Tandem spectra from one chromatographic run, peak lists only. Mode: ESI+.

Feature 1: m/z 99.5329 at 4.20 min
**>40%** 79.0202,88.0231,97.0298
**<10%** 80.9939

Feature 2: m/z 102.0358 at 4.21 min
**>40%** 84.9612,99.5319
**10-40%** 88.0248,99.5530

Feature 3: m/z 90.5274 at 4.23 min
**>40%** 88.0229
**10-40%** 79.0089,88.0823,88.1072

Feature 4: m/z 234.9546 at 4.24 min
**>40%** 234.9545
**10-40%** 193.9435,198.9266,212.9573,217.9392
**<10%** 191.9411,195.9037,216.9357,219.0540

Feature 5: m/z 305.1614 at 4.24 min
**>40%** 156.1400,207.0619,231.0747,247.2073,286.9267,303.1549,303.1806
**10-40%** 82.0126,181.0376,181.0741,251.1100,252.0953,258.1805,269.9187,276.8891,293.1318
**<10%** 245.1326

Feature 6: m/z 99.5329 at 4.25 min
**>40%** 88.0238
**10-40%** 79.0200,97.0296
**<10%** 80.9926,81.0359,85.8839,91.0295

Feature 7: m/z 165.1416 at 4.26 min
**>40%** 111.1175,138.1271,139.1326,142.9852,165.1399
**10-40%** 96.0830,121.0998,131.0509,131.0702,138.1570,143.9871,147.0007,148.9771,162.0105
**<10%** 156.1359

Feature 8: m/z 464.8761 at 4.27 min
**>40%** 314.8575,374.8241,392.8329,428.8473,446.8637
**10-40%** 265.8795,309.2062,324.3806,330.2077,333.8642,334.8680,367.2431,368.8881,369.8690,370.8883,386.9001,397.2019,404.8223,410.8397,411.8273,430.3363,441.8293

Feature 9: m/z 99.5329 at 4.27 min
**>40%** 88.0226,97.0295
**10-40%** 79.0182,91.0287

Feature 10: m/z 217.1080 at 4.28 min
**>40%** 217.1052
**<10%** 111.0767,180.9456,182.1672,192.9834,199.1429

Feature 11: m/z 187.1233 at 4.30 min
**>40%** 187.1207
**10-40%** 150.0662,152.9516,170.9580
**<10%** 170.9960

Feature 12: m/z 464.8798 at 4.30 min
**>40%** 315.8441,368.8842,410.8447,412.8375,428.8526,446.8614,447.8618
**10-40%** 245.8727,290.9079,311.0820,329.8886,332.8700,350.8644,356.8082,360.3680,369.8776,374.8206,375.8056,379.8841,418.2025,448.8545,463.2715

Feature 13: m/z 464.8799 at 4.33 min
**>40%** 392.8231,428.8544,446.8536,448.8639,464.8785
**10-40%** 236.9335,269.9234,271.1281,291.1582,299.8927,309.1731,315.8511,343.8629,350.8841,351.1687,368.8939,374.8286,380.8200,410.8380,411.8552,430.8423,463.1686

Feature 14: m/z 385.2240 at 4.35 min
**>40%** 385.2227
**10-40%** 332.8501,366.8710,368.8810
**<10%** 182.0915,190.9480,199.1421,213.1036,243.8649,255.0500,265.8905,274.0872,284.8607,285.8283,292.3581,310.8347,337.8805,346.8833,349.8463,355.1148,363.8756,370.0903

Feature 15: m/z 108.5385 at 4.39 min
**>40%** 87.0072,88.0254,88.9573,89.9615
**10-40%** 99.0942

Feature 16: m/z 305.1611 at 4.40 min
**>40%** 137.0592,171.0405,249.0874,249.9018,250.9180,251.1224,267.1598,270.0026,279.8871,285.8531,286.9009,287.0078,288.8873,297.9288
**10-40%** 243.0638,279.0627,285.2169

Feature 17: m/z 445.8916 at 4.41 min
**>40%** 103.0754,156.0753,428.8424
**10-40%** 89.0605,111.0443,117.0934,226.8867,232.9443,271.9190,281.9200,305.1587,343.8148,351.3293,351.8683,354.1606,354.8454,378.8972,388.1955,393.8413,410.8441,422.8331,434.4466

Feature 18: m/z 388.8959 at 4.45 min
**>40%** 334.8604,370.8836,386.8971,388.8902
**10-40%** 238.8718,265.8492,297.8396,303.9049,310.9169,332.8615,342.8724,350.8649,352.8792,354.1998,360.3726,368.8822,368.8976,372.8808,379.0449,385.2452,386.8564,387.2412

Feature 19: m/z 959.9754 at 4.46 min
**>40%** 959.9645
**10-40%** 182.0569,183.0650,229.1177,246.1585,261.1530,327.1439,337.2200,459.1046,521.0393,531.1810,578.1537,594.2316,661.7335,728.3816,771.0466,793.6753,817.1649,924.1039,937.1945,942.6149,956.6421

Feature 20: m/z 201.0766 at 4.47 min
**>40%** 201.0732
**10-40%** 194.9912
**<10%** 97.9893,176.9646,182.9822

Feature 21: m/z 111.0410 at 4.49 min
**>40%** 79.0188,88.0236,97.0304
**10-40%** 88.0452,89.0210,91.0295,97.0556,98.0393,99.0109,100.0307,105.0128
**<10%** 90.8923,109.0359

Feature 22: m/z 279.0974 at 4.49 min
**>40%** 279.0947
**10-40%** 201.0497
**<10%** 151.0297,174.0527,183.0442,196.9163,200.0334,203.0502,207.0548,218.9081,219.0540,220.0653,221.9208,230.9296,231.9364,233.8970,236.9510,239.9374,267.9411,269.9202,270.9203,277.1395

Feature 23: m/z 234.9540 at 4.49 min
**>40%** 234.9527
**10-40%** 154.9619,184.9462,196.1961,198.9333,201.0476,216.9426,217.0998,219.0157,222.0186
**<10%** 198.9548,208.9314

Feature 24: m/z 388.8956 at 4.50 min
**>40%** 334.8570,352.8676,370.8850,388.8930
**10-40%** 125.0960,236.8832,256.8845,259.0518,262.9188,273.8644,315.8582,317.8433,322.8371,326.8311,328.9301,340.3907,340.9678,347.9107,350.8749,354.8906,372.8830,373.0068

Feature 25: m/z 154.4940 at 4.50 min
**>40%** 125.9558,133.9777
**10-40%** 106.9642,131.9944,136.0741,142.9817

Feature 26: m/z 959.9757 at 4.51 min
**>40%** 959.9711
**10-40%** 883.6061,923.1818
**<10%** 168.0696,207.0676,299.0182,321.1111,332.1167,352.0797,385.0904,387.1398,418.1476,576.1121,595.1385,634.9600,710.2249,741.6768,743.5675,764.0327,834.3210,849.2598,895.3180

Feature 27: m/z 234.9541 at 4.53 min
**>40%** 234.9511
**10-40%** 174.9260,198.9303,207.0522,209.9649,224.9292
**<10%** 194.9265,209.0620,214.9725,216.9393

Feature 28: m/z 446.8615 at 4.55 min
**>40%** 133.0656
**10-40%** 204.1407,244.9089,262.9156,271.9253,280.9270,297.1525,298.1265,321.8232,325.8423,360.8657,361.8388,366.8745,375.8514,380.2395,389.1980,408.2807,426.1357,428.8435,439.7426,444.3134,446.8553

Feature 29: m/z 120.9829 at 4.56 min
**>40%** 84.9610
**10-40%** 102.9707,120.9817
**<10%** 79.0177

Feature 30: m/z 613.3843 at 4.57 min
**>40%** 89.0620,117.0927,147.0952,161.1183,193.1061,208.1292,210.1183,231.1556,276.8441,306.3426,312.8165,372.7964,385.8198,416.7527,446.0262,450.8171,460.3320,512.9338,519.4385,584.8060,610.0787,611.3292

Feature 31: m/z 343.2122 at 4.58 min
**>40%** 343.2089
**10-40%** 138.0541,242.8463,242.9579,248.9431,290.8968,292.9088,300.9210,312.8965,319.1444,319.2111,323.8871,340.8829,341.2411
**<10%** 226.2266,239.2176,240.2373,306.9096,321.1340,330.8815,338.8993,341.2717

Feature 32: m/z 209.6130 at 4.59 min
**>40%** 150.0641,164.9250,182.9366,200.9458
**10-40%** 98.9783,105.0336,116.9867,172.9536,184.9621,188.9707,191.9350,194.9137,198.0978

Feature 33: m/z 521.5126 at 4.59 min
**>40%** 507.4977
**10-40%** 169.1223,259.0873,262.9392,329.3345,411.7328,421.5122,435.8386,436.1543,439.3431,442.4903,452.9113,461.4766,465.8197,468.0785,474.4582,498.4896,499.4970,507.9968,516.4935,519.0069,519.3190

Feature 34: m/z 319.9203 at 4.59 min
**>40%** 175.1302,185.8990,211.0896,212.9247,223.9265,231.9998,232.9376,233.9374,236.9001,253.1992,263.0815,263.8768,271.0249,275.0845,278.9219,283.1025,295.9257,300.9095,307.9001,312.1456
**10-40%** 242.9317,315.1126

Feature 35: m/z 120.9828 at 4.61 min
**>40%** 84.9600,102.9712
**10-40%** 88.0242,120.9801
**<10%** 79.0162,97.0288

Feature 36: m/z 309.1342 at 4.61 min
**>40%** 309.1319
**10-40%** 259.0161,260.9152,273.9043,281.9110,290.8918,292.9355,300.0728,306.9134
**<10%** 163.1551,208.9467,212.1980,235.8650,247.8817,248.9426,251.1129,251.8712,262.0678,269.9151,292.9027,299.9019,307.1555

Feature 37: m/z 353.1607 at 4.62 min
**>40%** 290.8957,353.1566
**10-40%** 143.0889,171.1175,189.1132,215.0541,229.1460,243.2255,254.8729,269.0897,278.8610,298.8940,308.9083,311.8888,321.3880,325.8942,326.9144,333.3885,335.9019,336.9185,339.8977,351.1783

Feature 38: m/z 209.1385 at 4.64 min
**>40%** 191.1223,200.1300
**10-40%** 82.0669,152.9570,184.9568,196.0491

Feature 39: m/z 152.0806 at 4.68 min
**>40%** 97.9911,98.0076,105.0348,120.0576,138.0259,138.0670,141.0711,147.0267,150.0776,152.0813
**10-40%** 116.9307,138.0983

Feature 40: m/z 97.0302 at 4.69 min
**>40%** 97.0072

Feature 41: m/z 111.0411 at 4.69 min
**>40%** 79.0162,88.0238,99.0159
**10-40%** 74.9769
**<10%** 104.9963

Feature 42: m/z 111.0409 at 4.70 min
**>40%** 87.0049,88.0146,88.0262,91.0272,97.0296
**10-40%** 88.1191,92.9810,101.9527

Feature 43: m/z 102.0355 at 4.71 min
**>40%** 84.9602,88.0222,97.0296
**10-40%** 90.5266,92.5204,99.5318,99.5548
**<10%** 89.2292,92.2234,94.7733,99.6445

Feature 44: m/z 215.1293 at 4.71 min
**>40%** 105.0541,155.9326
**10-40%** 106.0576,123.0692
**<10%** 105.9696

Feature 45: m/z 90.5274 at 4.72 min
**>40%** 79.0182,88.0235

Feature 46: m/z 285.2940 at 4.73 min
**>40%** 240.2333,285.2911
**10-40%** 241.2353
**<10%** 87.1020,240.1647,276.9422

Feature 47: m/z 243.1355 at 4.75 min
**>40%** 211.9630,214.9227,222.9259,223.1213,232.9336,234.1192,243.1382
**10-40%** 105.0342,170.9562,184.9418,188.9736,193.9428,203.9132,213.8786,214.2483,217.0743,217.9818,221.9212,227.9203,230.9349
**<10%** 231.7976,232.1306

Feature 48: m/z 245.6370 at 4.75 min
**>40%** 124.0898,134.9429,205.1080,212.2686,221.9210,222.0086,225.1259,231.7459,231.8290,240.0209,241.9292,242.1062,243.1350
**10-40%** 162.0097,214.9905,231.8042,232.1205,232.7984,233.1403,234.1207
**<10%** 231.0333

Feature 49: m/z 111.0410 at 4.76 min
**>40%** 88.0224,97.0298
**10-40%** 87.0037,100.0342,108.0198,108.8560,109.0383
**<10%** 105.9807

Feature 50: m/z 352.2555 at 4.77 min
**>40%** 352.2512
**<10%** 89.0663,184.0639,202.1062,239.9446,240.8810,247.8762,254.1004,266.8535,271.9329,311.0019,313.0842,315.1372,315.8525,324.1577,327.7149,330.8913,331.2114,334.9174,338.9110,344.8656,350.2740

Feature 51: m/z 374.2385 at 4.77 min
**>40%** 374.2330
**<10%** 104.1068,135.9956,161.0158,254.8768,269.2784,297.0016,302.8862,312.8748,315.1368,320.8853,325.1332,328.0107,331.1504,333.1244,334.8454,340.3553,351.1524,351.3660,352.9119,356.9008,364.0539

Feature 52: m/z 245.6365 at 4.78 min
**>40%** 109.1016,164.0206,206.9764,208.9091,211.9049,221.9192,231.0173
**10-40%** 136.0011,178.0102,210.1769

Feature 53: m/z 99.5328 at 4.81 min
**>40%** 88.0233,97.0288
**10-40%** 79.0171,87.0056
**<10%** 86.8783

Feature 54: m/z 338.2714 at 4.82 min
**>40%** 338.2674
**<10%** 163.9390,174.0275,209.1161,222.8847,223.8876,244.8655,257.1229,272.8377,272.8760,279.8916,284.8888,288.8998,290.9160,294.1633,308.9014,310.9173,314.9228,320.2273,320.8918,335.2145,336.2314

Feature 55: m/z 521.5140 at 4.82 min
**>40%** 451.4942,498.5201,507.4998,508.0047,516.5093,519.3251
**10-40%** 103.0775,230.9324,233.0722,247.8725,273.8483,274.9003,319.9337,322.8801,328.8969,349.8983,361.9574,372.3724,433.9494,436.2634,442.9765,496.2628

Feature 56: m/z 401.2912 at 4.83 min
**>40%** 401.2892
**10-40%** 167.0761,251.1288,261.1125,277.2009,283.1582,311.1995,321.8721,345.8907,362.4280,373.8399,374.8062,399.2671
**<10%** 187.0344,205.0361,254.9979,355.1789,363.2489,363.8486,368.8927,386.8480,399.1768

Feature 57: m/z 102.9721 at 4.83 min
**>40%** 84.9590,90.5211,97.5282,99.5294,102.9709
**10-40%** 88.0223

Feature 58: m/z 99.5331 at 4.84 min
**>40%** 88.0243
**<10%** 79.0193,97.0095,97.0283,98.0255

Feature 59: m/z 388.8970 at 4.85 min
**>40%** 314.8465,388.8940
**10-40%** 97.0664,245.1131,271.0670,298.8470,301.1574,308.9052,309.8646,309.8931,326.3608,330.8846,333.8622,334.8631,338.8789,352.8885,368.8771,370.8781,371.8785,386.9099,387.2273,387.3159

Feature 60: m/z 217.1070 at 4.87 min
**>40%** 217.1059
**<10%** 141.1269,156.9649,186.9502,212.9152

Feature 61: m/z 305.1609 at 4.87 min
**>40%** 305.1598
**10-40%** 123.1144,195.8698,265.0967,303.1328
**<10%** 247.0883,249.9018,286.1351,303.1670

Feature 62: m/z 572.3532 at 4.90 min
**>40%** 88.0515,103.0748,264.9138,283.8981,284.8953,293.1482,310.9238,330.8728,378.1727,399.8106,445.1635,460.3205,465.8517,481.7334,485.1195,488.3574,498.3073,513.7820,525.8162,528.1036,550.6611,570.3730

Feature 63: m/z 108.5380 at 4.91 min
**>40%** 82.0268,87.0040,88.0218,89.0256,91.0263,97.0286,100.0379
**<10%** 103.0127

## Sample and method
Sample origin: Homo sapiens
Mass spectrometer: maXis
Preparation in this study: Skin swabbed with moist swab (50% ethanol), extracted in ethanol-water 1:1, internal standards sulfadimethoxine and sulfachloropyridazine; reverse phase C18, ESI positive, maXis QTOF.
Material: facial skin swab
Clinical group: healthy
Extract: ethanol-water 1:1
Method: C18 reverse phase, ESI positive, maXis
Title: Shiseido skin samples
Keywords: skin, beauty products
MassIVE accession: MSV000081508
